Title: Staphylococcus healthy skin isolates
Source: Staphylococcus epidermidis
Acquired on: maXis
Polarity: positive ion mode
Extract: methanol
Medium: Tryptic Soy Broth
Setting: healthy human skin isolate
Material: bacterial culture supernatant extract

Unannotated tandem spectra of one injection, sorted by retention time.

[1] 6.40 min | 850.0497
strong (>30%): 808.000 850.040
medium (5-30%): 187.089 228.907 231.075 254.968 294.193 319.935 348.976 349.989 357.935 399.116 428.269 451.959 563.966 655.886 675.976 808.994

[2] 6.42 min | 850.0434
strong (>30%): 808.002
medium (5-30%): 201.072 227.924 231.080 233.080 247.935 257.159 266.014 326.152 342.170 360.187 418.190 451.957 492.177 543.971 644.302 675.988 809.006

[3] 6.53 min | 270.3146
strong (>30%): 270.314
weak (<5%): 253.256

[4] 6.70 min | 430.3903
strong (>30%): 311.289 430.386
medium (5-30%): 96.083 199.008 199.136 202.172 202.996 280.136 301.115 312.292 319.258 395.262 410.255 411.373 414.338 414.380
weak (<5%): 214.767 341.310

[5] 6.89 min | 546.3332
strong (>30%): 263.053 319.111 375.173 487.297
medium (5-30%): 320.121 376.163 431.227 432.244 487.253 488.305
weak (<5%): 264.053 265.070 321.118 377.140 431.158 488.227 488.256

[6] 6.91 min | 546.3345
strong (>30%): 263.048 319.109 375.174 431.234 487.296
medium (5-30%): 189.090 264.058 320.123 376.172 377.123 432.213 432.227 488.296
weak (<5%): 262.976 372.136 487.045 488.175 491.243

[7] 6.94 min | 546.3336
strong (>30%): 263.050 375.170 431.234 487.302
medium (5-30%): 119.085 261.000 264.047 305.125 319.109 319.198 320.107 335.782 432.237 438.300 487.211 488.294 489.308 515.074

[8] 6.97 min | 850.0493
strong (>30%): 808.000 850.055
medium (5-30%): 75.953 173.129 214.162 231.074 302.108 311.019 313.230 346.070 431.945 452.933 455.292 523.947 543.970 552.038 791.917 809.004

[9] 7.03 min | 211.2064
strong (>30%): 86.098 95.085 127.141 183.148 184.149
medium (5-30%): 98.059

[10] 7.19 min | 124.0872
strong (>30%): 124.089
medium (5-30%): 123.083

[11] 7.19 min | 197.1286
strong (>30%): 197.132
medium (5-30%): 153.047 169.052

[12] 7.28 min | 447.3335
strong (>30%): 186.117 299.257 301.115
medium (5-30%): 125.130 137.123 172.029 206.095 225.228 284.086 295.296 296.305 301.036 301.086 302.125 319.139 387.113 394.325 445.232
